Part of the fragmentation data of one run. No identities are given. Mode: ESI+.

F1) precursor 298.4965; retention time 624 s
[177.147,2] [186.209,3] [209.053,5] [223.958,2] [245.137,3] [273.838,7] [276.013,3] [277.178,3]
[278.186,100] [279.197,21] [280.272,7] [280.984,7] [281.959,2]

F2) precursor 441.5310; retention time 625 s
[161.077,7] [173.104,100] [174.089,22] [187.093,4] [215.244,5] [243.117,9] [244.183,16] [245.134,48]
[246.200,6] [253.203,5] [255.143,9] [265.151,11] [267.206,11] [268.150,5] [281.085,7] [283.125,12]
[293.143,12] [295.166,12] [296.201,7] [297.195,25] [298.204,4] [299.087,15] [300.125,6] [311.163,61]
[312.175,5] [321.213,5] [329.069,7] [339.188,10] [341.075,6] [357.138,8] [368.306,5] [404.329,8]
[405.329,5] [423.218,24] [424.265,14] [425.295,12]

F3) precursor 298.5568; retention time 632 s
[109.095,33] [113.115,7] [125.084,20] [135.146,5] [157.867,17] [158.138,39] [167.147,7] [175.990,12]
[186.991,15] [200.043,9] [201.021,5] [211.991,15] [217.927,8] [219.055,8] [219.200,9] [226.085,10]
[239.178,12] [240.900,29] [245.133,22] [255.142,15] [263.113,13] [270.272,35] [278.192,100] [279.186,60]
[280.210,21] [280.990,22] [281.215,4] [282.177,5] [282.989,4] [283.895,3] [285.022,8] [291.739,3]

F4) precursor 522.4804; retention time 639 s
[162.147,10] [184.062,35] [207.778,11] [234.244,13] [250.115,10] [301.154,15] [304.901,20] [305.136,13]
[339.132,20] [352.991,12] [357.286,12] [364.137,11] [379.178,13] [399.491,15] [423.207,55] [424.228,10]
[441.969,11] [444.133,10] [447.718,13] [448.210,14] [451.147,10] [460.174,12] [462.303,10] [474.265,23]
[485.389,10] [489.400,11] [491.173,11] [501.586,14] [502.866,12] [503.305,25] [503.444,10] [504.302,100]
[505.278,46] [505.835,12] [506.246,39] [512.459,17]

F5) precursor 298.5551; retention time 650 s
[128.145,3] [154.959,12] [183.141,19] [187.021,8] [222.178,5] [243.240,12] [251.272,3] [268.255,35]
[270.238,20] [279.120,100] [280.121,42]

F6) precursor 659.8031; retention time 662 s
[214.133,9] [215.145,5] [232.079,22] [233.081,4] [283.126,12] [285.276,2] [301.124,7] [303.282,42]
[304.274,6] [313.319,3] [341.280,4] [359.269,18] [360.256,4] [377.277,14] [378.311,5] [400.348,10]
[401.285,4] [410.331,7] [428.312,29] [429.290,7] [451.184,5] [495.335,14] [496.388,5] [511.351,4]
[513.387,23] [514.408,7] [530.312,5] [556.246,3] [615.403,3] [623.296,3] [624.376,9] [625.320,3]
[641.356,38] [642.327,100] [643.300,28] [644.345,5]

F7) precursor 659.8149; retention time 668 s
[214.130,14] [219.967,3] [232.110,28] [283.121,10] [285.297,5] [301.153,3] [302.135,4] [303.265,48]
[304.273,7] [341.256,7] [359.250,8] [377.227,15] [378.162,4] [382.360,5] [384.381,4] [402.335,4]
[410.196,8] [412.160,4] [428.321,14] [429.412,5] [430.356,5] [451.099,7] [486.272,3] [495.338,12]
[512.321,5] [513.310,23] [530.298,6] [624.318,12] [625.335,4] [626.267,4] [631.456,5] [641.336,40]
[641.531,5] [642.353,100] [643.313,33] [644.346,10]

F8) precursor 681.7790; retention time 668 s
[254.056,6] [303.995,6] [332.055,5] [334.017,6] [349.094,8] [389.140,5] [405.122,6] [407.091,9]
[424.207,5] [424.474,5] [449.323,6] [450.234,5] [451.308,7] [491.236,9] [534.390,6] [535.309,44]
[536.383,15] [537.270,11] [553.305,81] [554.331,30] [555.270,19] [594.176,6] [595.398,5] [620.377,9]
[622.263,7] [636.339,100] [637.348,44] [638.404,34] [650.415,46] [651.308,16] [652.369,5] [653.430,7]
[664.349,73] [664.833,7] [665.293,48] [666.376,34]

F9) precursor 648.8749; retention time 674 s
[196.084,4] [231.994,4] [236.061,51] [237.085,5] [250.104,5] [294.057,10] [308.097,54] [309.122,15]
[322.099,30] [326.102,8] [336.164,33] [337.192,7] [340.160,6] [350.161,32] [351.109,19] [354.108,5]
[421.194,30] [435.156,27] [449.216,6] [463.167,28] [464.141,4] [521.201,66] [522.193,21] [535.249,100]
[536.283,28] [537.233,5] [563.282,41] [574.395,4] [582.615,4] [584.112,5] [605.451,5] [629.317,10]
[630.538,6] [630.931,6] [631.335,7] [632.367,13]

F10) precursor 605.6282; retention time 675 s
[263.053,11] [274.053,8] [345.993,9] [352.084,9] [356.084,27] [381.366,8] [391.036,11] [393.959,10]
[396.741,17] [419.023,18] [425.397,11] [437.096,34] [447.258,11] [451.272,10] [458.227,9] [465.272,15]
[478.147,14] [481.366,15] [491.147,14] [499.272,20] [508.366,25] [516.304,14] [517.312,10] [519.367,15]
[525.306,21] [528.147,9] [541.113,33] [544.169,11] [550.084,11] [559.097,17] [561.291,17] [586.268,100]
[587.181,38] [587.331,15] [588.495,9] [589.425,11]

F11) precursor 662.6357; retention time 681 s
[218.071,12] [236.125,2] [336.169,89] [337.151,19] [338.122,3] [354.136,7] [355.197,2] [449.237,35]
[450.247,10] [535.237,3] [549.249,100] [550.207,24] [551.201,4]

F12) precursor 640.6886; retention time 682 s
[186.122,7] [196.117,100] [197.109,9] [214.114,53] [215.130,7] [314.129,8] [399.212,3] [427.235,35]
[428.229,7] [444.902,3] [445.170,4] [527.253,39] [528.258,14] [612.315,15] [613.264,5] [622.235,2]

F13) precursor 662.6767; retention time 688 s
[218.107,9] [219.107,2] [236.074,2] [336.145,69] [337.136,17] [338.192,5] [354.132,7] [449.232,26]
[450.188,6] [549.262,100] [550.232,24] [551.286,4]

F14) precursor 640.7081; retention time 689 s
[185.968,3] [196.107,100] [197.116,11] [214.097,53] [215.091,4] [268.082,5] [303.245,3] [314.138,4]
[415.192,4] [427.269,34] [428.327,14] [445.185,4] [527.224,29] [528.297,24] [529.164,3] [612.027,3]
[612.285,23] [613.305,11] [624.357,3]

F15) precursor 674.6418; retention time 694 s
[201.083,8] [228.937,8] [229.177,9] [237.118,8] [247.098,67] [270.116,7] [279.949,7] [298.120,7]
[303.288,73] [304.254,13] [313.326,9] [341.242,17] [359.208,22] [377.235,25] [392.231,9] [400.339,22]
[401.293,8] [410.257,9] [411.366,8] [428.269,28] [429.164,12] [466.204,12] [473.169,7] [495.241,15]
[496.330,8] [513.353,53] [514.302,15] [520.121,11] [520.331,19] [640.257,24] [641.273,18] [646.305,9]
[655.489,9] [656.389,100] [657.145,13] [657.404,12]

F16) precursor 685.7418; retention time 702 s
[196.079,14] [214.032,5] [215.055,3] [354.151,2] [371.173,2] [372.186,3] [415.236,3] [427.179,4]
[441.237,2] [445.217,3] [464.357,2] [488.428,2] [503.201,11] [527.222,4] [541.358,2] [555.312,2]
[599.275,7] [611.773,2] [612.308,6] [613.279,5] [619.236,2] [625.150,2] [640.297,100] [641.293,35]
[642.361,7] [650.710,7] [654.206,3] [660.313,2] [666.298,6] [667.273,6] [668.417,5] [669.502,3]
[681.186,2]

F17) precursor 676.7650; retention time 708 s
[218.074,10] [232.177,7] [336.149,76] [337.166,16] [338.204,3] [350.162,44] [351.159,9] [352.133,3]
[354.149,9] [368.218,4] [449.234,13] [450.236,3] [463.236,26] [464.264,5] [465.263,2] [549.257,40]
[550.216,7] [563.230,100] [564.222,22] [565.318,2]

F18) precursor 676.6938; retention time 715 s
[218.087,9] [232.088,5] [250.136,3] [336.126,100] [337.107,20] [338.182,2] [350.181,48] [351.148,9]
[354.166,12] [368.222,5] [449.204,17] [463.237,23] [464.205,6] [481.241,2] [549.220,39] [550.285,7]
[563.240,93] [564.299,25] [565.292,3]

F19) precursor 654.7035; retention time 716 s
[186.191,2] [196.122,64] [197.090,2] [200.136,2] [210.146,100] [211.100,8] [214.132,43] [215.100,4]
[228.082,12] [313.933,4] [314.196,3] [315.205,3] [327.967,2] [413.066,3] [414.326,2] [427.238,18]
[428.249,3] [441.200,25] [444.928,4] [445.270,4] [527.264,30] [528.205,6] [541.230,22] [542.279,8]
[626.106,9] [626.316,7] [629.897,2]

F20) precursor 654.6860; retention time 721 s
[186.091,3] [196.122,76] [197.137,9] [200.172,5] [210.161,100] [211.183,6] [214.118,52] [215.118,6]
[228.122,25] [314.156,6] [414.258,2] [427.206,14] [428.118,2] [428.287,3] [441.212,29] [442.220,7]
[459.077,4] [526.230,4] [527.236,22] [528.163,5] [541.250,38] [542.261,8] [626.285,29] [627.288,7]
[637.346,4]

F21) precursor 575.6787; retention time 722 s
[221.897,16] [266.209,18] [277.273,20] [279.084,17] [296.139,14] [305.803,29] [330.897,15] [335.272,35]
[336.209,46] [337.357,27] [341.104,31] [344.897,21] [347.210,30] [368.241,23] [393.206,65] [395.868,14]
[397.053,15] [402.209,22] [413.241,17] [419.022,15] [432.459,26] [456.116,28] [464.566,37] [493.311,14]
[495.180,25] [495.400,62] [513.522,44] [523.272,22] [530.393,24] [541.272,17] [556.439,30] [557.203,100]
[558.024,17] [559.125,24] [566.306,16] [573.304,17]

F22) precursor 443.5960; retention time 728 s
[216.991,14] [232.032,10] [261.117,10] [262.081,13] [283.078,21] [299.175,18] [317.040,14] [317.258,11]
[318.146,22] [319.020,14] [321.329,13] [322.291,14] [339.093,12] [342.097,12] [343.146,13] [355.188,13]
[357.197,10] [363.209,11] [369.313,11] [370.870,12] [379.221,27] [380.332,17] [385.416,10] [397.268,11]
[399.168,12] [400.240,10] [403.116,14] [408.318,13] [409.265,22] [412.232,43] [413.173,12] [423.301,90]
[424.356,77] [425.290,100] [426.251,57] [427.310,69]

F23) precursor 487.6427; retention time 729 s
[261.067,22] [277.147,24] [292.084,13] [303.053,24] [305.097,38] [312.075,14] [318.175,24] [327.105,16]
[335.100,39] [336.297,18] [373.368,16] [398.280,17] [407.346,35] [408.397,20] [408.777,15] [415.211,13]
[422.740,20] [424.507,20] [426.389,32] [429.395,20] [431.258,16] [440.305,24] [443.261,63] [452.304,27]
[453.525,17] [456.016,16] [467.283,35] [468.183,26] [468.386,27] [469.055,20] [469.315,74] [470.290,100]
[470.468,18] [471.221,15] [478.717,49] [479.803,15]

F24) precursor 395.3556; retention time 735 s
[171.072,5] [199.116,9] [215.148,6] [223.119,7] [225.139,3] [229.159,4] [237.081,4] [241.116,9]
[251.143,40] [252.227,11] [253.168,7] [265.200,7] [267.227,3] [268.184,7] [269.174,36] [270.140,7]
[271.181,9] [279.216,4] [283.204,6] [293.237,30] [294.216,6] [307.213,17] [308.227,7] [311.210,95]
[312.166,23] [321.293,5] [325.199,17] [326.148,6] [335.292,10] [336.288,5] [337.200,4] [349.252,4]
[375.196,6] [376.300,7] [377.283,100] [378.239,29]

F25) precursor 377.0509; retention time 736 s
[129.085,15] [131.060,10] [133.090,10] [142.085,28] [143.029,8] [145.083,13] [157.095,85] [158.165,9]
[159.089,98] [161.074,12] [171.121,100] [172.107,15] [183.027,29] [185.084,47] [195.071,26] [197.088,34]
[198.011,9] [199.153,18] [209.091,18] [211.162,29] [213.164,11] [223.143,15] [224.069,9] [226.241,14]
[237.218,19] [249.171,31] [250.123,11] [251.173,48] [252.225,10] [253.087,76] [253.267,14] [278.053,11]
[279.139,18] [291.159,10] [293.285,16] [336.272,11]

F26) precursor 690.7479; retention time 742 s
[210.147,2] [218.133,6] [232.121,14] [237.034,2] [250.134,7] [336.133,50] [337.138,8] [350.148,87]
[351.150,25] [352.107,3] [354.089,4] [368.153,7] [463.231,28] [464.230,4] [477.244,13] [479.209,3]
[481.243,5] [563.284,100] [564.239,22] [565.240,6] [577.255,66] [578.296,16]

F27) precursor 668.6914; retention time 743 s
[196.136,22] [200.114,7] [210.111,100] [211.136,13] [214.120,23] [228.118,27] [229.131,3] [314.086,2]
[441.187,15] [441.337,2] [442.288,4] [455.296,5] [541.262,37] [542.256,18] [555.279,18] [556.355,5]
[557.342,3] [640.334,8] [641.317,7]

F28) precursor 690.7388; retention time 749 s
[200.043,2] [210.115,2] [218.069,5] [232.116,12] [233.114,2] [236.026,2] [250.130,3] [336.108,49]
[337.162,5] [338.057,2] [350.173,89] [351.183,18] [352.166,3] [354.144,4] [368.115,8] [369.204,4]
[463.252,31] [464.254,5] [477.251,19] [495.306,3] [525.853,2] [563.271,100] [564.257,22] [565.268,4]
[577.278,48] [578.241,12]

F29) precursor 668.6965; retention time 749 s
[196.101,31] [199.991,3] [210.123,100] [211.120,9] [214.090,19] [228.106,38] [229.151,3] [249.146,2]
[282.084,2] [314.096,4] [327.216,2] [337.163,8] [338.118,5] [339.146,4] [412.731,2] [441.189,22]
[442.263,5] [455.230,9] [458.875,2] [459.081,2] [541.261,37] [542.226,9] [554.942,4] [555.245,11]
[556.294,9] [640.348,20] [641.444,4] [650.293,3]

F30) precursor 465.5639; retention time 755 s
[175.053,3] [203.147,5] [213.209,6] [248.084,5] [278.085,6] [282.959,5] [295.116,3] [296.146,4]
[299.241,4] [326.209,4] [362.209,5] [363.178,5] [378.303,4] [391.180,4] [405.303,7] [418.303,5]
[421.121,21] [421.308,33] [422.308,20] [423.123,18] [437.258,6] [447.284,100] [447.816,3] [448.180,6]
[449.317,18] [456.025,12] [461.715,7] [461.866,3]

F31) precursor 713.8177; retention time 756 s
[196.113,2] [210.138,15] [211.086,2] [214.113,4] [228.119,5] [441.304,4] [458.902,4] [541.281,5]
[640.419,5] [668.326,100] [669.029,7] [669.326,18] [670.328,3] [696.234,2]

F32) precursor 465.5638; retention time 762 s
[205.084,6] [238.996,10] [253.141,9] [265.126,9] [267.082,9] [282.147,9] [284.094,7] [293.178,5]
[310.162,5] [325.291,18] [329.240,5] [349.026,7] [351.224,17] [365.045,5] [366.246,12] [379.421,8]
[385.188,84] [386.211,13] [398.116,8] [407.255,14] [408.180,8] [409.309,10] [416.418,8] [419.300,13]
[420.089,8] [421.182,16] [423.003,9] [423.298,6] [435.337,8] [444.209,6] [446.218,11] [447.266,100]
[448.264,48] [448.973,16] [449.281,50] [456.181,7]

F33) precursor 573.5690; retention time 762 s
[177.083,3] [195.032,7] [195.210,3] [200.115,3] [225.143,2] [254.014,4] [260.022,2] [261.145,5]
[297.053,2] [334.273,6] [335.227,16] [336.203,2] [337.194,100] [338.256,12] [345.709,3] [353.210,19]
[392.305,3] [396.428,4] [425.866,3] [441.655,3] [444.334,5] [450.183,4] [458.804,5] [461.178,5]
[501.273,5] [511.335,3] [512.209,2] [539.322,2] [553.459,6] [554.154,3] [554.449,3] [555.327,17]
[555.458,4] [563.861,3] [564.291,4] [564.810,7]

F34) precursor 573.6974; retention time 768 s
[259.033,8] [261.104,14] [272.803,7] [320.147,9] [334.133,10] [335.164,29] [336.235,9] [337.214,100]
[339.234,7] [373.169,7] [383.034,7] [387.113,9] [401.081,7] [411.272,10] [412.334,7] [426.372,7]
[427.238,9] [439.679,13] [451.359,7] [455.350,19] [458.752,8] [466.199,6] [487.061,7] [498.902,6]
[513.277,15] [515.325,15] [516.451,7] [539.326,89] [540.209,16] [541.243,15] [554.257,13] [555.462,30]
[556.450,15] [557.311,19] [563.554,11] [563.827,10]

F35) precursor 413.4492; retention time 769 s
[135.131,16] [153.067,9] [157.064,16] [163.108,9] [171.126,11] [173.164,8] [175.040,5] [187.110,9]
[197.124,6] [201.174,7] [205.054,5] [211.060,7] [212.219,28] [213.064,8] [215.148,6] [217.095,7]
[231.145,7] [239.188,7] [240.273,21] [243.117,56] [249.101,7] [253.143,8] [261.055,29] [267.071,6]
[269.129,7] [270.160,6] [282.213,6] [285.037,6] [297.321,6] [324.299,8] [351.308,5] [378.300,8]
[393.332,78] [394.284,34] [395.255,100] [396.309,32]

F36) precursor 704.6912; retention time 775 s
[232.101,19] [233.036,2] [250.073,5] [350.176,100] [351.175,24] [352.204,3] [364.152,7] [368.198,13]
[369.130,2] [477.280,29] [478.254,4] [495.239,2] [577.273,100] [578.251,27] [579.261,3] [591.275,8]

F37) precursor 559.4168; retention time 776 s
[158.026,35] [298.369,21] [321.053,22] [322.258,22] [337.160,36] [349.103,20] [369.303,17] [387.131,37]
[388.144,21] [388.338,32] [394.692,17] [449.522,25] [453.459,28] [489.272,53] [496.709,16] [497.272,17]
[501.157,35] [504.678,19] [512.490,21] [514.031,18] [515.375,24] [522.272,21] [524.803,17] [528.209,27]
[532.522,21] [534.868,21] [535.091,19] [537.286,20] [539.258,17] [540.178,100] [541.320,47] [542.180,17]
[543.206,19] [548.953,22] [549.277,18] [557.874,17]

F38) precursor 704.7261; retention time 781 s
[232.039,13] [250.084,4] [350.172,96] [351.185,22] [352.151,2] [368.162,13] [469.175,2] [477.237,27]
[478.297,5] [577.296,100] [578.279,24] [579.282,3] [590.258,2]

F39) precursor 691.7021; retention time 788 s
[336.037,25] [347.209,15] [349.070,19] [349.897,7] [350.168,62] [351.199,32] [368.136,30] [377.112,18]
[406.990,11] [407.183,10] [429.310,9] [437.241,10] [477.151,14] [481.215,23] [492.241,8] [510.522,9]
[544.148,6] [563.280,100] [564.251,26] [565.178,6] [565.432,10] [577.461,15] [578.303,20] [605.316,29]
[608.272,7] [645.457,11] [647.334,12] [648.272,19] [649.055,17] [659.521,6] [671.188,8] [672.709,6]
[673.148,9] [675.367,6] [676.490,6] [677.711,9]

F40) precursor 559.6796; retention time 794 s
[439.373,100] [440.346,14] [441.245,5] [443.241,3] [455.247,6] [471.167,2] [479.279,34] [480.315,3]

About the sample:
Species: Fungi
MS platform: amaZon X
Preparation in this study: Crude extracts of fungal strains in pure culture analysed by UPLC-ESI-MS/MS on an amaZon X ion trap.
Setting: root endosphere isolate
Method: UPLC-ESI-MS/MS, amaZon X
Material: crude extract of pure fungal culture
Data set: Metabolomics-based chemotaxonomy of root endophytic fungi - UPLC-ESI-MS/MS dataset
